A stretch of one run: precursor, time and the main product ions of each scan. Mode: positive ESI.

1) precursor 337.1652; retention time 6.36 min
main peaks (10-100%) | 93.0702 95.0492 95.0858 107.0858 119.0856 135.0805 143.0855 145.1012 147.0805 157.1013 159.0810 159.1171 161.0963 171.1172 173.0961 175.0760 185.0968 185.1327 187.1119 189.0916 199.1125 213.1276 217.1221 227.1434 231.1011 231.1381 245.1171 245.1537 255.1382 259.1331 273.1490 291.1594 301.1437 301.1800 319.1547 337.1639

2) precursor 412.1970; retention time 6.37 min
main peaks (10-100%) | 89.0599 95.0855 117.0548 135.0807 145.1014 173.0961 206.0819 211.1130 229.1228 230.0853 243.1381 257.1170 257.1550 267.1397 271.1335 285.1490 289.1433 299.1281 299.1636 303.1229 303.1594 313.1438 313.1797 317.1387 331.1544 331.1914 335.1492 341.1760 345.1337 349.1654 359.1494 359.1865 363.1445 377.1597 377.1986 395.1703

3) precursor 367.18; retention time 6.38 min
main peaks (10-100%) | 81.0702 95.0493 95.0858 105.0700 107.0857 109.0651 117.0912 119.0855 123.0808 133.1013 145.1015 149.0960 157.1012 159.1170 161.0961 171.1174 173.0963 173.1327 187.1123 203.1069 215.1071 229.1229 243.1389 257.1542 261.1486 271.1335 285.1489 289.1440 303.1593 317.1384 331.1543 335.1091 349.1658 349.2047 350.1658 367.1747

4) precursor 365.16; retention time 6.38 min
main peaks (10-100%) | 93.0702 109.0650 119.0858 135.0809 145.1012 154.1233 157.1017 171.1165 173.0967 185.0962 199.1119 203.1065 213.1277 217.1232 227.1084 227.1439 231.1386 241.1229 245.1545 255.1378 259.1335 269.1177 273.1490 283.1330 283.1696 287.1332 287.1648 301.1438 301.1799 319.1543 319.1915 329.1385 329.1754 347.1493 347.1863 365.1589

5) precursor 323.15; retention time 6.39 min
main peaks (10-100%) | 81.0701 95.0856 107.0856 119.0857 133.1013 135.0805 145.1013 149.0237 157.1015 159.1171 161.0966 171.1168 173.0965 175.1120 185.0962 187.1121 189.0916 199.1124 203.1069 207.0655 217.1227 221.0926 227.1076 231.1016 231.1382 245.1176 245.1543 259.1334 259.1687 263.1268 277.1439 287.1277 287.1643 305.1385 305.1745 323.1482

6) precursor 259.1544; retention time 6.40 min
other peaks (0-10%) | 79.0545 81.0701 93.0700 157.1225
main peaks (10-100%) | 83.0857 97.1013 107.0857 125.0963 135.0806 153.0912 171.1019 189.1124 203.1280 259.1542

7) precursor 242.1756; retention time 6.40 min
other peaks (0-10%) | 83.0859 91.0544 93.0701 97.0650 97.1012 107.0859 109.0650 111.0805 129.0700 147.1171 165.0916 178.0865 197.1544 224.1652 225.1143
main peaks (10-100%) | 81.0702 95.0857 105.0700 119.0858 121.1013 123.0806 133.1013 135.1172 137.1328 161.1328 171.1172 179.1434 189.1278 207.1385 225.1491

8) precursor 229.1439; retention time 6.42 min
other peaks (0-10%) | 81.0702 83.0858 91.0544 95.0857 103.0391 111.0806 119.0857 137.0963
main peaks (10-100%) | 109.1014 155.1069 173.1176 229.1438

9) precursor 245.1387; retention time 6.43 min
other peaks (0-10%) | 83.0494 91.0543 95.0859 97.0650 105.0700 109.0649 109.1013 111.0807 119.0857 121.1014 131.0858 143.0859 143.1069 145.1017 157.1015 161.0963 171.1174 185.1326 199.1122 199.1488 227.1073
main peaks (10-100%) | 79.0546 81.0702 83.0858 93.0699 97.1014 107.0857 125.0964 135.0807 153.0915 171.1019 185.0965 189.1125 227.1275 245.1386

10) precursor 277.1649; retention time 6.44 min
other peaks (0-10%) | 79.0546 81.0702 93.0701 111.0807 157.1018 157.1226 171.1018 217.1227 218.1179 231.1376 245.1392
main peaks (10-100%) | 83.0857 97.1014 107.0857 125.0963 135.0807 153.0914 189.1125 203.1279 227.1282 232.1337 259.1542

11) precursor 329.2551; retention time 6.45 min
other peaks (0-10%) | 95.0496 97.0653 116.0711 121.1013 128.0705 131.0861 135.0810 161.0962 163.0763 163.1127 187.1125 191.0712 279.1230 283.1697
main peaks (10-100%) | 81.0703 93.0701 95.0857 105.0699 107.0857 109.0647 119.0857 133.1015 145.1011 158.0928 159.0806 172.1083 173.0961 175.1213 177.0919 191.1071 219.1023 233.1177 270.2069 311.1647 312.2284 329.2567

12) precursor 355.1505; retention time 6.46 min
other peaks (0-10%) | 122.0604 136.0757 149.0710 151.0878 161.0845 177.0667 177.1035 189.0668 202.0740 203.0841 210.1007 231.0774 237.0881 245.0924 262.0941 263.1021 290.0900 305.1094 309.1432 338.1682
main peaks (10-100%) | 161.0719 176.0947 179.0822 189.1033 204.0901 207.1140 209.0932 217.0988 235.1085 238.0954 249.1241 267.1345 277.1187 295.1289 337.1363 355.1496

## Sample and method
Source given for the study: environmental samples
Instrument: Q Exactive
Setting: coral reef, Moorea
Extract: solid-phase extraction (PPL)
Material: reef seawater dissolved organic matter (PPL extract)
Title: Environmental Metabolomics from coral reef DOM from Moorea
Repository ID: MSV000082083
